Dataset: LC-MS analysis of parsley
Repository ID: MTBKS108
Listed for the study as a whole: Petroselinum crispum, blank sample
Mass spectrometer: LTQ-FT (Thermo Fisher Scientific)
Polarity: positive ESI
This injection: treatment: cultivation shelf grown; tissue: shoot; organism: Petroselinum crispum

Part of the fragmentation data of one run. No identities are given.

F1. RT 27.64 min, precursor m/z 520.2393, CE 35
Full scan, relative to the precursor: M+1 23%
       m/z  intensità
  166.0259        100
  298.2059          7
  503.2874          4
  502.4646          3

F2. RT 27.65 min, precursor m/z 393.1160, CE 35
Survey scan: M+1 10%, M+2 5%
       m/z  intensità
  261.0948        100
  375.2970         44
  148.9751         44
  374.2675         40
  230.1781         39
  275.1189         26
  279.9570         23
  260.1700         22
  348.2640         20
  383.3367         16
  335.0924         15
  262.0144         12
  231.1086         12
  278.6945         11
  358.0436         10
  355.2977          9
  150.0643          9
  357.0716          9
  384.2445          9
  348.9956          8
  377.3864          8
  304.3098          7
  338.1919          7
  167.0999          6
  347.2260          6
  327.7591          6
  375.9301          6
  285.0883          6
  154.9455          5
  356.2545          5
  241.2237          5
  336.3633          5
  351.0653          4
  161.0919          4
  238.9729          4
  152.9579          4

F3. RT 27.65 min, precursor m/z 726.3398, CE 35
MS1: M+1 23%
       m/z  intensità
  471.7543        100
  652.2182         98
  237.9780         60
  694.9390         57
  372.2392         53
  435.2450         47
  432.0760         37
  474.1424         37
  575.3105         37
  503.9377         35
  499.5170         34
  708.2773         34
  382.9623         34
  377.2138         31
  478.1871         28

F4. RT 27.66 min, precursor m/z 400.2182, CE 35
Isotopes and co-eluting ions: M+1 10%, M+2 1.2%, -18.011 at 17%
       m/z  intensità
  268.0803        100
  381.3078         19
  295.0460         16
  356.2885          8
  372.2588          6
  382.4321          5
  136.0770          3
  162.8470          3
  173.1578          3
  326.2614          3
  339.7546          3
  309.9904          3
  178.9753          3
  327.7183          3
  313.9276          2
  390.7511          2

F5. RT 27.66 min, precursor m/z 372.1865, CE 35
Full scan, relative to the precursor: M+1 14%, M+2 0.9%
       m/z  intensità
  354.6918        100
  296.0184         93
  295.2275         58
  259.8271         24
  363.8673         22
  223.8570         19
  232.1992         16
  223.0165         14
  348.6879         12
  328.8604         12
  286.8805         12
  110.9328         12
  343.2174         11
  115.0454          8
  313.0411          8
  298.6969          7
  242.8884          7
  149.9551          6
  178.7873          6
  315.3475          5
  169.0826          5
  261.0661          5
  274.9495          5
  176.8469          4
  255.0889          4
  307.1438          4

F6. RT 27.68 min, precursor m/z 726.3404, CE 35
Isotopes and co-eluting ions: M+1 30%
       m/z  intensità
  456.7206        100
  374.6535         70
  482.7191         59
  633.2799         55
  679.9989         52
  624.8798         44

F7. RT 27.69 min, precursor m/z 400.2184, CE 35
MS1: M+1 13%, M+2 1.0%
       m/z  intensità
  268.1164        100
  294.9939         42
  381.4131         24
  258.7683          8
  382.3553          6
  364.2139          5
  354.7507          4
  230.9821          4
  383.2851          3
  371.3412          3
  132.9058          3
  391.3251          3
  235.2575          3
  326.3354          3
  380.0584          3
  186.9890          3
  215.1763          3
  301.9005          3
  311.7166          3
  314.0196          2
  371.9750          2
  284.2464          2
  216.9490          2

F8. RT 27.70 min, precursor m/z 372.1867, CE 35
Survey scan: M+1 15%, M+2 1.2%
       m/z  intensità
  355.1958        100
  296.1049         76
  355.9431         52
  260.0103         28
  287.0713         13
  234.9930         10
  258.9647          8
  210.1802          7
  341.0753          6
  307.0920          6
  227.1469          6
  193.8911          6
  203.1745          5
  353.1741          5
  164.0898          5
  240.0520          4
  325.0714          4
  222.2809          4

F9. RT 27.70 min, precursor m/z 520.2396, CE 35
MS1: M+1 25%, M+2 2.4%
       m/z  intensità
  166.0691        100
  167.0158         64
  504.3505          8
  410.3597          8
  296.2862          6
  507.4456          5
  467.5246          4
  299.0821          4
  389.3511          4
  329.0326          3
  320.3071          3
  344.0471          3
  283.2129          3
  375.0800          3
  503.2186          3
  259.7238          2

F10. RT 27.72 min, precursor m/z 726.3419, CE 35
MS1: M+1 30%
       m/z  intensità
  548.4584        100
  483.1152         86
  377.1873         61
  409.0797         53
  593.3765         50
  395.3882         47
  372.3903         46
  682.1404         46
  694.1927         46
  268.1519         42
  708.0888         39
  544.3022         35
  508.2864         32
  611.3718         28

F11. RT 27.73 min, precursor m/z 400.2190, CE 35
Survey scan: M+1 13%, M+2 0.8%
       m/z  intensità
  294.9451        100
  268.1576         99
  382.2921         37
  238.1208         22
  381.3437         21
  223.0144         16
  172.8196         15
  240.8329         13
  368.3742         10
  391.4456          8
  325.3102          7
  278.0022          7
  312.1986          7
  377.9534          6
  168.8531          5
  134.1382          5
  237.0069          5
  326.6567          5
  287.9673          5
  365.1910          5
  311.1895          5
  313.0860          5
  364.3187          5
  177.0537          5
  379.2018          5
  370.0004          4
  177.9505          4
  309.2740          4
  200.9657          4
  283.2481          4
  338.1038          3
  133.1110          3
  188.8399          3

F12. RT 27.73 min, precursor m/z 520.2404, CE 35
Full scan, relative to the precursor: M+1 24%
       m/z  intensità
  165.9817        100
  167.0183         67
  374.1398         10
  299.3000          4
  477.4744          3
  298.1116          3
  410.2211          3

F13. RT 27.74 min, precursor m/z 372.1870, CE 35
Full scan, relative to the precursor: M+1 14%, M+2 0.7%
       m/z  intensità
  355.3174        100
  296.0660         41
  294.8225         37
  356.1240         30
  259.8203         18
  297.7494         10
  354.4256         10
  363.9520          9
  194.2143          9
  210.9102          7
  210.1512          7
  283.2824          7
  311.2477          6
  284.3147          4
  345.7474          4
  317.0589          4
  364.9370          3
  161.0969          3
  329.1934          3

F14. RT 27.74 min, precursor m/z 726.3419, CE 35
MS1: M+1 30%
       m/z  intensità
  666.9703        100
  549.7510         88
  591.0350         76
  414.1155         70
  709.2894         70

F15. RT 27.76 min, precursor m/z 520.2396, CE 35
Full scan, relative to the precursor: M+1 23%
       m/z  intensità
  166.0451        100
  167.0260         56
  503.2279          9
  299.1414          5
  496.6913          5
  444.7455          4
  355.2830          4
  374.3243          4
  387.0299          3
  282.2291          3
  409.6974          3
  431.6602          3
  270.2098          3
  388.6999          2
  298.1061          2
  472.3536          2

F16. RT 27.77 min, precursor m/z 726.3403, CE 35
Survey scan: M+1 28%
       m/z  intensità
  695.4111        100
  503.2707         60
  379.3022         60
  463.4376         50

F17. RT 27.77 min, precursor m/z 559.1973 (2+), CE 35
       m/z  intensità
  409.1391        100
  382.1839         84
  763.0489         42
  492.9995         40
  448.0203         24
  541.1121         16
  381.3174         14
  630.7760         14
  762.3532          9
  295.2098          9
  352.1241          8
  407.1101          7
  258.8359          7
  529.1143          6
  316.1967          6
  379.0667          6
  382.8522          6
  331.1670          5
  222.9225          4
  508.1228          4
  336.9321          4
  418.1358          3
  761.0615          3
  294.5932          3
  514.0191          3
  285.9386          3
  463.2425          2
  427.0590          2

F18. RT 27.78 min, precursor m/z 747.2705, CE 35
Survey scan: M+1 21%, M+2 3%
       m/z  intensità
  570.1899        100
  729.2416         27
  605.7015         15
  424.3166         12
  596.9426         11
  619.2847         11
  483.7972         10
  357.4175          9
  628.5180          8
  261.2601          7

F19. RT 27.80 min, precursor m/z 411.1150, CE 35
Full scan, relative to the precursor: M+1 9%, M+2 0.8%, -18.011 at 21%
       m/z  intensità
  381.1741        100
  393.0349         51
  213.1638         13
  282.2991         12
  404.7450          9
  367.3256          9
  279.0630          8
  393.8127          7
  351.2611          4
  249.2048          4
  218.9743          4
  374.3051          4
  297.0978          4
  310.6615          4
  362.8303          3
  243.2392          3
  375.2127          3
  401.6523          3
  258.0329          3
  151.0541          2
  237.0981          2
  230.2383          2
  379.9138          2
  260.9367          2
  167.0972          2
  336.3707          2
  121.0414          2
  162.9935          2
  248.2178          2

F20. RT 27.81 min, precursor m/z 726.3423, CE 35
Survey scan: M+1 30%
       m/z  intensità
  649.2142        100
  565.1201         55
  594.4799         49
  632.9012         41
  381.1824         34
  554.2541         34
  665.2280         30
  212.9949         30
  478.5110         23
  281.8517         23
  709.4425         19
  549.7062         19

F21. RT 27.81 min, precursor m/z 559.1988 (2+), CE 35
       m/z  intensità
  409.0839        100
  382.1316         82
  762.8960         46
  492.9808         40
  381.4536         20
  448.2243         20
  541.2675         14
  630.7539         13
  295.0413         11
  407.0657          8
  761.0311          6
  258.8007          6
  316.0946          6
  352.1411          5
  529.1562          5
  378.9822          4
  447.4767          4
  703.0252          4
  222.8974          4
  427.0314          4
  507.9832          3
  330.9957          3
  271.0457          3
  337.1384          3
  418.1918          3
  301.1309          2
  285.9512          2
  540.2668          2

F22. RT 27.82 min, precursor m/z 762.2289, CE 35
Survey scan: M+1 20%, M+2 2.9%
       m/z  intensità
  408.1424        100
  378.1250         52
  540.0332         50
  629.8710         14
  318.0750          9
  390.2899          4
  584.6181          4
  503.9321          4
  406.2806          3
  479.7537          3
  743.3359          3
  563.4081          2
  480.4325          2
  348.3783          2

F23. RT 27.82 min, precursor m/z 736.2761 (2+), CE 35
       m/z  intensità
  558.9121        100
  558.1133         55
  492.5012         12
  381.7856          8
  718.3537          7
  493.2170          6
  513.3167          3
  407.0349          3
  717.3035          3
 1038.1157          3
  381.0823          3
  637.7221          2
  636.1973          2

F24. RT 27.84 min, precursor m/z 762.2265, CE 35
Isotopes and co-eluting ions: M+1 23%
       m/z  intensità
  408.1742        100
  540.1508         57
  378.1005         47
  407.4924         13
  317.9857         13
  630.1152          5
  276.0174          4
  510.1949          4
  257.9095          3
  672.2217          3
  450.2448          3
  538.8892          3
  580.8012          3
  342.8284          3
  725.8881          2

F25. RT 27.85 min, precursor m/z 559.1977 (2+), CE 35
       m/z  intensità
  382.0912        100
  409.1197         98
  763.0010         55
  493.1146         40
  448.0557         25
  381.2264         21
  541.2033         21
  630.6569         14
  295.0228         14
  492.4113         13
  407.1503         12
  258.7649         10
  760.9710          8
  316.0746          7
  352.1102          6
  379.1151          6
  337.1846          6
  271.0585          5
  529.1924          4
  703.0899          4
  508.1857          4
  762.1777          4
  383.1197          4
  631.3514          4
  331.1579          3
  315.4094          3
  418.0157          2
  540.5400          2
  481.1958          2

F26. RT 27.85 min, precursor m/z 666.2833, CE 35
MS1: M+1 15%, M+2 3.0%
       m/z  intensità
  649.3726        100
  622.3031         54
  312.6826         49
  647.5815         41
  648.3416         32
  629.3605         29
  389.2329         27
  500.4172         24
  537.4005         21

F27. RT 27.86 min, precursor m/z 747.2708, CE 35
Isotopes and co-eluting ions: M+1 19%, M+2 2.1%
       m/z  intensità
  656.0266        100
  729.3753        100
  611.2031         90
  370.2739         86
  543.1825         66
  453.0521         66
  686.5387         62
  400.1050         55
  525.3935         55
  351.2101         55
  690.7637         49
  569.8322         45
  419.2371         38
  728.2211         38
  407.2920         34
  307.0244         31
  544.3951         31
  380.2148         24

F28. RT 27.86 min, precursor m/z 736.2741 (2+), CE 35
       m/z  intensità
  558.4579        100
  559.1358         55
  513.0524          9
  604.2482          6
  409.1715          5
  456.9792          4
  950.4937          3
  717.1555          3
  560.2233          3
  426.7026          3
  609.8209          2
  510.7424          2
  390.2622          2
  351.6475          2
  393.4926          2
  569.2444          2
  337.1754          2
  427.3275          2

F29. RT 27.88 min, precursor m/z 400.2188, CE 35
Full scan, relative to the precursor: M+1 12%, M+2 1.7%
       m/z  intensità
  195.1116        100
  132.9808          3
  356.8396          2

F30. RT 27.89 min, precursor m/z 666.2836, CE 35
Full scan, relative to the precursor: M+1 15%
       m/z  intensità
  374.0828        100
  313.3085         96
  234.3724         37

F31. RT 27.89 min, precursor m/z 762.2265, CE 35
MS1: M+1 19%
       m/z  intensità
  408.0112        100
  539.9617         76
  378.1674         37
  407.3685         18
  318.0939         13
  629.9239         10
  743.4811          6
  498.3085          4
  538.0668          4
  738.7663          3
  744.3205          3
  669.0858          3
  296.0287          3
  518.1516          3
  630.6081          3
  695.1020          2
  584.2012          2
  431.8803          2
  362.2273          2

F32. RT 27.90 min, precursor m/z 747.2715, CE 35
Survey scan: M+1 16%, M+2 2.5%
       m/z  intensità
  569.8171        100
  393.0535         41
  406.7043         31
  729.6867         27
  585.2492         23
  685.4070         23
  409.2073         23
  674.6329         21
  657.6036         17
  600.4885         15
  509.1516         14

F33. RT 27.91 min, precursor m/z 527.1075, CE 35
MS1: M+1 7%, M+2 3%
       m/z  intensità
  409.1377        100
  515.9329          5
  509.7357          4
  365.2159          3
  465.2299          3
  508.3127          2

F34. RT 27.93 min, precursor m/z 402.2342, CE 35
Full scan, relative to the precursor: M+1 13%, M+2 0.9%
       m/z  intensità
  195.0521        100
  132.9630          3
  356.7682          2

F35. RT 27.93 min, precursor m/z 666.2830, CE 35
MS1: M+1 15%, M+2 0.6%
       m/z  intensità
  548.2167        100
  489.1129         64
  503.8684         43
  634.3170         43
  372.3499         40
  292.3048         40
  518.4944         36
  628.3229         36
  450.8342         33
  445.1013         29
  416.0645         26
  446.3801         21

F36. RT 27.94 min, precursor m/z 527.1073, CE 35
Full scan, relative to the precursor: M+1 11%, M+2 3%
       m/z  intensità
  409.1844        100
  509.2733          6
  465.3694          2

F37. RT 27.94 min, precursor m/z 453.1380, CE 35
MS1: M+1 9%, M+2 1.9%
       m/z  intensità
  444.3128        100
  403.9061         66
  407.9026         63
  320.8818         54
  188.1610         44
  331.2454         44
  435.3134         38
  399.4547         32
  294.1133         25
  322.0945         23
  352.4135         23
  402.2409         23
  232.0290         21
  357.1812         19
  215.2366         19
  163.0858         18
  295.1968         17

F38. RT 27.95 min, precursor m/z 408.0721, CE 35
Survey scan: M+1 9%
       m/z  intensità
  378.0615        100
  213.1539         16
  318.1002         13
  377.2498         12
  260.1698          9
  389.0855          7
  275.2387          6
  310.3420          6
  290.0801          6
  348.1438          6
  389.9433          4
  276.0612          4
  330.0943          2
  348.9666          2

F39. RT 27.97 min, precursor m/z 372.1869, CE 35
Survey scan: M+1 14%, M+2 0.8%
       m/z  intensità
  294.9899        100
  354.7820         66
  222.7705         22
  258.8172         20
  210.1195         19
  192.9039         10
  258.1645          8
  165.0226          7
  327.1880          5
  132.8960          4
  114.8786          4
  162.8781          4

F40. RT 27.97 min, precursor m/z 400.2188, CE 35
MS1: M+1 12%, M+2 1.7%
       m/z  intensità
  195.0312        100
  133.0028          3
  177.0695          2
